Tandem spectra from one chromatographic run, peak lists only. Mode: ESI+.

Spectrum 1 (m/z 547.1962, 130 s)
MZ <- c(337.1080, 338.1069, 233.0818, 337.0218, 234.0909, 339.1104, 245.9442)
intensity <- c(1000, 167, 110, 48, 36, 36, 21)

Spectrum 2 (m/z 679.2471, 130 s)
MZ <- c(365.1371, 337.1057, 366.1386, 338.1133, 337.0222, 367.1450, 367.1130)
intensity <- c(1000, 575, 172, 98, 42, 29, 28)

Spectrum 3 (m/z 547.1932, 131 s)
MZ <- c(337.1068, 338.1100, 233.0819, 149.0521, 545.1876, 366.1230)
intensity <- c(1000, 218, 145, 26, 24, 24)

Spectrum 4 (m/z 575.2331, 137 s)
MZ <- c(365.1289, 337.1077, 261.1158, 338.1016, 366.1354, 365.0658, 337.0437, 233.0674, 347.8592, 531.2879, 527.0989, 262.0798, 367.1616, 339.1052)
intensity <- c(1000, 975, 830, 359, 293, 205, 184, 136, 122, 108, 101, 99, 81, 78)

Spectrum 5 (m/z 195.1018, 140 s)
MZ <- c(195.0998, 95.0505)
intensity <- c(1000, 128)

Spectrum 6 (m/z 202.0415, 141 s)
MZ <- c(109.1049)
intensity <- c(1000)

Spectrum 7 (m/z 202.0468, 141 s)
MZ <- c(202.0461, 139.0964, 169.1641, 128.9483)
intensity <- c(1000, 253, 183, 156)

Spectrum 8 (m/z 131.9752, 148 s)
MZ <- c(123.0030)
intensity <- c(1000)

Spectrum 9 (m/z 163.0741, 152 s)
MZ <- c(163.0751, 134.9499, 105.0267, 115.9587)
intensity <- c(1000, 125, 86, 47)

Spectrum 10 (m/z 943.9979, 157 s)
MZ <- c(944.0048, 424.4843, 546.9689, 586.9665, 678.9969, 310.3347, 339.1135, 508.6716, 545.9913, 555.2910, 581.2031, 940.8875, 388.9233, 679.9692)
intensity <- c(1000, 152, 133, 107, 99, 88, 88, 83, 83, 69, 64, 64, 62, 59)

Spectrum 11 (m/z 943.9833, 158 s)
MZ <- c(943.9933, 287.9954, 457.1245, 480.9727, 565.9568, 314.9763, 902.0099, 259.0899, 623.0989, 552.9113, 175.9836, 796.7825, 299.9080, 430.9724)
intensity <- c(1000, 95, 85, 85, 82, 76, 76, 72, 72, 64, 61, 60, 58, 58)

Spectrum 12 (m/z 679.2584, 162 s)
MZ <- c(365.1347, 337.1048, 366.1394, 338.1070, 367.1288, 337.0081, 339.1257)
intensity <- c(1000, 577, 243, 124, 50, 21, 20)

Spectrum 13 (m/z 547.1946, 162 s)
MZ <- c(337.1043, 233.0827, 338.1115, 339.1125, 337.0005, 303.1079, 249.8938, 529.3644, 339.0063, 378.1281, 320.0327, 508.9068, 234.0744, 368.1371)
intensity <- c(1000, 187, 104, 36, 32, 30, 25, 24, 24, 23, 22, 22, 20, 20)

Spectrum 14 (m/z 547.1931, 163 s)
MZ <- c(337.1057, 338.1064, 233.0761, 337.3665, 337.2246, 149.0578, 371.2138, 492.9887, 527.0192, 336.9496, 287.0655, 272.9219, 203.0127, 365.1279)
intensity <- c(1000, 314, 171, 47, 46, 44, 42, 38, 37, 35, 34, 31, 30, 30)

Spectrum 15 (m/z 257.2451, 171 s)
MZ <- c(163.0728, 222.1417, 95.0822, 169.0139, 221.1170, 139.0802, 238.1890, 182.1696, 239.1127, 149.0577, 221.1819, 220.2110, 105.0021)
intensity <- c(1000, 988, 762, 762, 702, 583, 583, 452, 405, 393, 393, 321, 131)

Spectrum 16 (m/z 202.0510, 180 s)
MZ <- c(85.0972, 169.1391, 131.5401)
intensity <- c(1000, 865, 149)

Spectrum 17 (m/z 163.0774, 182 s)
MZ <- c(163.0755, 105.0363)
intensity <- c(1000, 365)

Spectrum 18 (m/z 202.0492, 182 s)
MZ <- c(202.0472, 187.0769, 185.1239, 199.0431, 176.9783, 136.9210)
intensity <- c(1000, 252, 226, 217, 165, 78)

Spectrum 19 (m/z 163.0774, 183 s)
MZ <- c(163.0800, 139.9850, 105.0337, 106.0289)
intensity <- c(1000, 292, 218, 45)

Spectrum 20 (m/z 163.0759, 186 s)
MZ <- c(163.0790, 105.0323, 146.0780, 83.0550, 123.0757, 89.0636, 106.0421, 139.9672, 140.0488)
intensity <- c(1000, 165, 136, 110, 108, 102, 91, 85, 59)

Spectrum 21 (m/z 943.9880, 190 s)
MZ <- c(943.9791, 675.7418, 553.1071, 701.9424, 464.9492, 848.7404, 901.9772, 658.1542, 592.7896, 600.7766, 714.6739, 339.2112, 185.0177, 565.9316)
intensity <- c(1000, 126, 111, 108, 96, 89, 89, 87, 84, 82, 80, 73, 70, 68)

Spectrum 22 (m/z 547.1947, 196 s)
MZ <- c(337.1076, 338.0982, 233.0770, 115.9592, 339.1174, 337.0062, 319.2143, 526.9716, 234.0897)
intensity <- c(1000, 175, 154, 38, 37, 35, 23, 23, 21)

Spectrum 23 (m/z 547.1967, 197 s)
MZ <- c(337.1071, 338.1069, 233.0761, 339.1156, 233.9970, 234.0714, 305.1395, 115.9551)
intensity <- c(1000, 146, 128, 44, 28, 22, 22, 21)

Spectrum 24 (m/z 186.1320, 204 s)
MZ <- c(163.1106, 186.1281, 127.0829, 181.1066, 105.0291, 112.0532)
intensity <- c(1000, 814, 182, 146, 143, 139)

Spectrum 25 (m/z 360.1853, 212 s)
MZ <- c(163.0739, 164.0820, 106.0431, 153.0761, 277.1638, 340.2129, 343.1548, 163.0414, 164.0619, 301.1214, 247.0859, 243.0371, 105.0304, 337.0161)
intensity <- c(1000, 171, 116, 107, 89, 82, 79, 77, 77, 76, 74, 65, 61, 56)

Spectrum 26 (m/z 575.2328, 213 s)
MZ <- c(365.1372, 337.1048, 261.1026, 338.1069, 366.1387, 337.0581, 367.1478, 336.9264, 157.9920, 365.0561, 379.1489, 543.3717, 425.0732, 347.3289)
intensity <- c(1000, 829, 214, 199, 144, 136, 118, 84, 79, 70, 69, 68, 61, 54)

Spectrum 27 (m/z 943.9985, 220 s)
MZ <- c(944.0015, 418.8793, 659.4225, 481.4889, 628.0956, 677.9276, 494.0152, 517.1256, 545.9464, 732.1550, 556.1785, 637.3134, 765.4907, 665.3215)
intensity <- c(1000, 164, 150, 137, 137, 129, 126, 110, 91, 91, 89, 75, 72, 59)

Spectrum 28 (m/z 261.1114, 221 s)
MZ <- c(261.1138, 215.0042, 198.9559, 184.1001, 237.0421, 245.1266, 128.0717, 81.9248, 246.7856)
intensity <- c(1000, 92, 90, 61, 57, 50, 45, 26, 23)

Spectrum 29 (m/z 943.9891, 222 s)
MZ <- c(943.9942, 337.1065, 321.9292, 541.9470, 628.8257, 424.9278, 895.9376, 561.8971, 633.2305, 942.2758, 309.9462, 465.2173, 366.1179, 444.0634)
intensity <- c(1000, 116, 76, 76, 54, 53, 51, 49, 48, 48, 46, 44, 38, 37)

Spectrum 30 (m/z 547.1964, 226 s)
MZ <- c(337.1060, 338.1087, 233.0827, 339.1167, 338.0724, 337.0427, 261.1035, 234.0926)
intensity <- c(1000, 154, 144, 52, 49, 37, 23, 22)

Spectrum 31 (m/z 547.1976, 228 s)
MZ <- c(337.1046, 338.1114, 233.0790, 337.0144, 339.1133, 233.0491, 334.8008, 115.9514, 483.3487, 256.9583, 239.0964, 217.0764, 131.9760, 520.1502)
intensity <- c(1000, 270, 163, 57, 43, 41, 33, 26, 25, 24, 24, 21, 21, 21)

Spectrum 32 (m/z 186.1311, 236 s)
MZ <- c(163.1138, 186.1314, 181.1244, 164.1239, 127.0957, 181.9559, 145.1107, 168.1050, 105.0279, 146.1042, 106.0312, 167.1058, 163.8854, 141.0781)
intensity <- c(1000, 812, 707, 200, 156, 147, 141, 131, 119, 111, 97, 73, 38, 28)

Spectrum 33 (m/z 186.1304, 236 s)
MZ <- c(163.1148, 186.1281, 182.1309, 85.0270, 170.0570, 182.1088, 163.0787, 164.1135, 181.1231, 152.9949, 181.9563, 93.0314, 127.0953, 145.0984)
intensity <- c(1000, 643, 171, 164, 147, 143, 140, 136, 129, 125, 123, 121, 114, 107)

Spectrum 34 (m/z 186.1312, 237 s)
MZ <- c(186.1334, 163.1154, 181.1273, 164.1188, 95.0825, 155.0500, 105.0024, 127.0995, 77.0013, 146.1088, 162.9762, 79.0232, 155.1172)
intensity <- c(1000, 912, 442, 308, 164, 142, 137, 131, 129, 126, 115, 110, 35)

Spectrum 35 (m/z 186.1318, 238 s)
MZ <- c(186.1351, 163.1200, 164.1147, 181.1279, 167.0964, 123.0832, 105.0207, 145.0999, 169.0480, 170.0317)
intensity <- c(1000, 646, 274, 157, 132, 105, 91, 91, 33, 29)

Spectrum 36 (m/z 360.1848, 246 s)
MZ <- c(163.0737, 105.0298, 164.0767, 343.1482, 343.2142, 291.9082, 233.0853, 339.2220, 303.1089, 163.0348, 271.1088, 357.2160, 173.1194, 277.0742)
intensity <- c(1000, 166, 100, 83, 72, 69, 67, 66, 63, 56, 56, 50, 43, 34)

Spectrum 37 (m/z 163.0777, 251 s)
MZ <- c(163.0774, 105.0309, 106.0433, 105.3407, 105.1822)
intensity <- c(1000, 261, 117, 46, 24)

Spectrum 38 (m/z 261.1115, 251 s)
MZ <- c(261.1142, 256.8835, 105.0404, 143.0303, 195.9669, 203.0417, 155.0725)
intensity <- c(1000, 83, 52, 47, 38, 35, 22)

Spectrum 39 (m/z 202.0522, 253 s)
MZ <- c(179.0108, 175.1487, 168.0160)
intensity <- c(1000, 773, 456)

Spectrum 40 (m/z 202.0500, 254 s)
MZ <- c(202.0462, 179.0054, 181.0563, 180.1514)
intensity <- c(1000, 128, 83, 76)

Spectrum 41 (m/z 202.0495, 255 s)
MZ <- c(202.0488, 189.9586, 141.0817, 182.0580, 137.0966)
intensity <- c(1000, 150, 138, 109, 107)

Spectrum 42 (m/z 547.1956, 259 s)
MZ <- c(337.1053, 338.1091, 233.0816, 337.0161, 133.9738, 371.2166, 283.0870, 332.2172)
intensity <- c(1000, 284, 174, 55, 30, 23, 22, 21)

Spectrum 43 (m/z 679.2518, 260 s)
MZ <- c(365.1382, 337.1077, 366.1441, 338.1042, 367.1260)
intensity <- c(1000, 581, 298, 160, 26)

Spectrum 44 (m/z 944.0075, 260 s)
MZ <- c(943.9944, 337.1160, 366.1471, 160.9762, 148.9470, 541.0814, 677.9213, 607.1299, 391.9006, 574.2135, 941.9912, 892.0317, 416.0356, 345.0949)
intensity <- c(1000, 164, 155, 141, 126, 114, 114, 104, 95, 87, 85, 77, 73, 72)

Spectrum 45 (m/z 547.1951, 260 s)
MZ <- c(337.1051, 338.1128, 233.0795, 337.0357, 338.0819, 339.1057, 305.9971, 233.0347, 261.1160)
intensity <- c(1000, 155, 125, 56, 56, 31, 25, 21, 21)

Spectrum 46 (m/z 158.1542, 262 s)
MZ <- c(158.1560, 102.0912, 128.9462, 141.0559)
intensity <- c(1000, 182, 180, 117)

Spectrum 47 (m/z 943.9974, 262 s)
MZ <- c(944.0056, 494.8626, 618.1927, 425.9112, 561.1286, 625.1617, 591.2068, 226.9550, 683.3383, 480.4925, 225.0775, 744.9498, 901.8397, 368.4096)
intensity <- c(1000, 197, 168, 151, 151, 139, 132, 130, 130, 127, 120, 117, 110, 103)

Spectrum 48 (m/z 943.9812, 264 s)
MZ <- c(943.9932, 338.1102, 371.0229, 357.2292, 419.1160, 189.0456, 515.8654, 435.2633, 573.2884, 333.2159, 703.1779, 876.9371, 677.9692, 601.3224)
intensity <- c(1000, 148, 120, 105, 100, 98, 96, 94, 89, 76, 74, 72, 68, 66)

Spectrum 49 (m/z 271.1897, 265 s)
MZ <- c(271.1903, 149.0566, 232.0860, 247.0612, 169.0891)
intensity <- c(1000, 123, 98, 97, 88)

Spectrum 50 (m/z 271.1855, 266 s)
MZ <- c(271.1862, 156.0229, 105.0234, 165.1276, 225.1936, 229.2261, 211.2178, 227.1751)
intensity <- c(1000, 186, 141, 138, 138, 133, 114, 93)

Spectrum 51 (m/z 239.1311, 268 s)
MZ <- c(163.0807, 117.0971, 181.0910, 197.0154, 233.0760, 85.1015, 123.1240, 177.1243, 165.0541, 166.9555)
intensity <- c(1000, 175, 165, 146, 131, 126, 126, 95, 87, 28)

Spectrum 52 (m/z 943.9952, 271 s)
MZ <- c(943.9908, 367.1293, 233.0811, 938.2075, 376.6856, 686.7878, 835.2345, 579.3453, 641.6645, 941.0556, 438.9181, 391.0581, 663.2369, 631.1960)
intensity <- c(1000, 139, 125, 99, 94, 94, 94, 92, 92, 89, 87, 80, 73, 66)

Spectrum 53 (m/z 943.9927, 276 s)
MZ <- c(943.9885, 318.9958, 547.0635, 324.0759, 366.1139, 415.1931, 337.1010, 453.1806, 465.1569, 649.7219, 443.1929, 516.9019, 389.0938, 464.9066)
intensity <- c(1000, 121, 98, 94, 88, 86, 83, 83, 81, 81, 79, 79, 75, 75)

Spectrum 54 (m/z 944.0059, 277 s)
MZ <- c(352.8965, 342.8695, 525.1660, 343.2148, 408.0606, 607.1172, 561.2194, 249.1349, 203.9908, 628.0920, 337.0930, 417.8227, 366.1657, 249.0297)
intensity <- c(1000, 965, 862, 845, 827, 827, 810, 758, 741, 689, 672, 638, 603, 586)

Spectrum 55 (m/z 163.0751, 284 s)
MZ <- c(163.0780, 105.0342, 134.0609, 105.0206)
intensity <- c(1000, 177, 140, 104)

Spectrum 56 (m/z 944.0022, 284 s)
MZ <- c(944.0009, 337.1024, 468.7889, 337.0213, 187.0592, 217.0378, 677.9658, 463.9480, 609.3139, 931.3118, 407.0360, 363.0018, 365.1195, 424.6850)
intensity <- c(1000, 187, 164, 151, 133, 123, 123, 118, 108, 92, 90, 87, 87, 85)

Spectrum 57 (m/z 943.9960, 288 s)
MZ <- c(944.0035, 670.3030, 599.4445, 227.1189, 191.0556, 312.9115, 481.1362, 656.9529, 474.9178, 387.1355, 522.7336, 337.0964, 409.0497, 649.0483)
intensity <- c(1000, 182, 176, 155, 152, 134, 134, 134, 128, 103, 103, 82, 82, 79)

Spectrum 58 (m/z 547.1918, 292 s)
MZ <- c(337.1066, 338.1095, 233.0821, 339.1318, 339.0615, 233.0418, 513.1597, 337.0115, 338.0504, 336.9740, 340.1051, 365.1440)
intensity <- c(1000, 200, 131, 36, 33, 32, 32, 29, 27, 27, 26, 23)

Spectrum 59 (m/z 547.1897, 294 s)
MZ <- c(337.1078, 338.1073, 233.0692, 337.0508, 339.1182, 338.0522, 335.1405, 336.8219, 339.0950, 309.0028, 449.1894, 360.9549, 378.2305, 333.9572)
intensity <- c(1000, 161, 153, 131, 42, 40, 35, 34, 31, 30, 28, 25, 25, 22)

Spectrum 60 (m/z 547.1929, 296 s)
MZ <- c(337.1053, 338.1064, 233.0789, 339.0992, 336.8946, 196.1422, 133.9660, 340.1218, 339.0675, 334.9246, 259.9221, 331.2258, 469.0406, 513.0001)
intensity <- c(1000, 238, 166, 113, 48, 40, 39, 39, 34, 31, 27, 25, 23, 22)

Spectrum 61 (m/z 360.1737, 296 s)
MZ <- c(163.0741, 164.0724, 149.0547, 105.0373, 106.0376, 265.0437, 357.1676, 162.9734, 342.2346, 335.1755, 299.9066, 279.1975)
intensity <- c(1000, 218, 141, 108, 108, 99, 99, 75, 73, 66, 55, 20)

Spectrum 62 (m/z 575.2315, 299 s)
MZ <- c(365.1286, 337.1118, 261.1082, 338.1141, 368.0349, 233.0845, 365.0673, 446.0609, 366.0639, 183.9457, 573.3011, 462.1907, 366.1298, 547.8243)
intensity <- c(1000, 634, 454, 181, 178, 140, 127, 110, 105, 103, 99, 97, 95, 92)

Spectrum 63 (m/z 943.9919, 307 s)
MZ <- c(943.9980, 337.1086, 580.8776, 388.8653, 525.1635, 396.9559, 476.7498, 544.3097, 251.1286, 243.1710, 412.0457, 643.0844, 458.7882, 253.3053)
intensity <- c(1000, 242, 159, 139, 128, 101, 91, 91, 81, 68, 68, 65, 55, 45)

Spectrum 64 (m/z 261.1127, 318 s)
MZ <- c(261.1100, 236.8855, 182.0458)
intensity <- c(1000, 129, 85)

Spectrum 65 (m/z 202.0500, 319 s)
MZ <- c(202.0495, 133.1009, 185.0944, 177.1687)
intensity <- c(1000, 176, 151, 113)

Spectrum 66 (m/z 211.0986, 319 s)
MZ <- c(149.0596, 105.0307, 211.1016, 160.9829, 104.9928, 200.0616, 167.0087, 149.0223, 179.0392)
intensity <- c(1000, 476, 217, 124, 121, 96, 82, 63, 37)

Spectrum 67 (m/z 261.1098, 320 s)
MZ <- c(201.1106)
intensity <- c(1000)

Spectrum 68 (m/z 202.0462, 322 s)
MZ <- c(185.1025, 136.9151, 188.1258, 183.1080, 184.1339, 101.0582)
intensity <- c(1000, 929, 672, 643, 600, 557)

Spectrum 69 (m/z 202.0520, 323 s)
MZ <- c(202.0503, 177.9692)
intensity <- c(1000, 100)

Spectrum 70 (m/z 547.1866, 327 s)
MZ <- c(337.1043, 338.1073, 233.0821, 337.0507, 544.3250, 339.1023, 233.0535, 365.1433, 267.0580, 234.0798, 526.0107, 528.0049, 523.3139, 395.0431)
intensity <- c(1000, 218, 191, 79, 54, 51, 49, 49, 43, 37, 30, 29, 26, 25)

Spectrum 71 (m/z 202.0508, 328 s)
MZ <- c(202.0492, 183.1384, 116.0035, 180.0088, 143.0328)
intensity <- c(1000, 212, 184, 158, 149)

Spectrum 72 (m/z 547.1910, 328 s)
MZ <- c(337.1073, 338.1149, 233.0779, 234.0627, 277.0584, 400.0650, 484.1179, 337.0051, 339.1219, 369.0539, 410.9597, 230.9238, 340.8578, 433.9205)
intensity <- c(1000, 198, 139, 50, 41, 31, 30, 26, 26, 26, 25, 25, 25, 25)

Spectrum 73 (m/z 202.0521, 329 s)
MZ <- c(202.0487, 87.0182, 197.0158)
intensity <- c(1000, 130, 31)

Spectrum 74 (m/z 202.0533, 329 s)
MZ <- c(202.0502, 175.0647, 134.0191, 118.0868)
intensity <- c(1000, 189, 183, 78)

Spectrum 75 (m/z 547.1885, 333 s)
MZ <- c(337.1064, 233.0826, 338.1067, 234.0867, 337.2786, 344.8236, 338.1647, 149.0602, 405.8607, 321.2348, 531.1011, 338.0652, 226.9116, 267.0927)
intensity <- c(1000, 244, 221, 66, 42, 42, 36, 35, 31, 30, 29, 29, 25, 25)

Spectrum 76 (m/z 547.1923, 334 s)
MZ <- c(337.1044, 338.1067, 233.0802, 339.1184, 404.8727, 323.1089, 474.1928, 229.9247, 340.1422, 337.1747, 339.0424, 300.9930, 329.2087, 340.1082)
intensity <- c(1000, 274, 120, 52, 42, 36, 33, 29, 29, 29, 27, 27, 26, 26)

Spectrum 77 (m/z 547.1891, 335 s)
MZ <- c(337.1050, 233.0809, 338.1139, 234.0835, 202.9636, 505.2597, 399.1042, 337.0390, 545.2250, 365.1192, 269.1323, 320.2393, 319.9590, 451.0084)
intensity <- c(1000, 129, 103, 60, 45, 43, 37, 32, 32, 28, 25, 25, 22, 21)

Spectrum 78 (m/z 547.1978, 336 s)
MZ <- c(337.1031, 338.1075, 233.0742, 337.0267, 261.1061, 315.9975, 339.2132, 336.2162, 313.1772, 339.1085, 365.1231, 194.9434, 365.0916, 365.0699)
intensity <- c(1000, 308, 128, 66, 47, 43, 32, 28, 27, 24, 23, 22, 22, 21)

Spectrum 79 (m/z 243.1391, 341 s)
MZ <- c(243.1391, 191.1818, 239.0780)
intensity <- c(1000, 118, 54)

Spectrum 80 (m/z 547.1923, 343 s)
MZ <- c(337.1037, 338.1005, 233.0816, 234.0813, 337.0084, 336.9469, 365.1357, 337.1707, 197.0659, 238.9580, 339.0675, 232.9520, 217.0636)
intensity <- c(1000, 187, 187, 78, 60, 52, 46, 41, 36, 29, 26, 26, 22)

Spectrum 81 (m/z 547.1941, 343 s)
MZ <- c(337.1083, 233.0818, 338.1013, 339.1212, 328.9552, 205.0319, 337.0217, 228.8732, 259.0630, 299.0046, 284.0966, 234.0913, 167.0263, 336.9979)
intensity <- c(1000, 242, 199, 79, 72, 56, 52, 46, 46, 46, 43, 41, 36, 34)

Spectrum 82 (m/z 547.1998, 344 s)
MZ <- c(337.1063, 338.1135, 233.0819, 339.1133, 235.0932, 471.2314, 200.9468, 464.8950, 336.8686, 151.9866, 373.9871, 499.0995, 287.0186, 487.1154)
intensity <- c(1000, 234, 165, 50, 45, 39, 39, 39, 37, 33, 30, 27, 22, 21)

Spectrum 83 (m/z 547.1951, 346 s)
MZ <- c(337.1043, 338.1101, 233.0758, 339.1169, 355.2413, 338.0624, 365.0824, 493.1100, 234.0888, 234.0592, 507.2623, 385.1231, 265.0356, 366.1092)
intensity <- c(1000, 295, 194, 69, 44, 41, 35, 33, 32, 30, 30, 28, 28, 27)

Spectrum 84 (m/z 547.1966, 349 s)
MZ <- c(337.1064, 338.1058, 233.0810, 205.1665, 336.0125, 477.3536, 339.0533, 485.0858, 246.9034, 285.0477, 337.0046, 338.1570, 234.0939)
intensity <- c(1000, 269, 156, 58, 50, 49, 48, 39, 32, 29, 29, 21, 20)

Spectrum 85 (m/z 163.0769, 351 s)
MZ <- c(163.0757, 105.0301)
intensity <- c(1000, 199)

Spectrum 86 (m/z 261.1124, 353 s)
MZ <- c(194.9408, 105.0196)
intensity <- c(1000, 964)

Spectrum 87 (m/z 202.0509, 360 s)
MZ <- c(178.9686, 183.0986, 107.0845)
intensity <- c(1000, 593, 576)

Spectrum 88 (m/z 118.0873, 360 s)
MZ <- c(118.0824)
intensity <- c(1000)

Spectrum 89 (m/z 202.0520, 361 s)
MZ <- c(202.0488, 163.0641, 174.0560, 118.0792, 177.9838)
intensity <- c(1000, 121, 103, 73, 58)

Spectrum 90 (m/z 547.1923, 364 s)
MZ <- c(337.1048, 338.1022, 233.0769, 337.0050, 234.0883, 339.1025, 304.9057, 231.0384, 339.9510, 372.9326, 301.9141, 230.0447, 339.0721, 407.0569)
intensity <- c(1000, 316, 118, 73, 63, 52, 46, 43, 41, 37, 35, 34, 32, 30)

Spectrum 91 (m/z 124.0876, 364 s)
MZ <- c(124.0879, 83.0753, 107.0640)
intensity <- c(1000, 237, 119)

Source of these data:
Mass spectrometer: maXis
Sample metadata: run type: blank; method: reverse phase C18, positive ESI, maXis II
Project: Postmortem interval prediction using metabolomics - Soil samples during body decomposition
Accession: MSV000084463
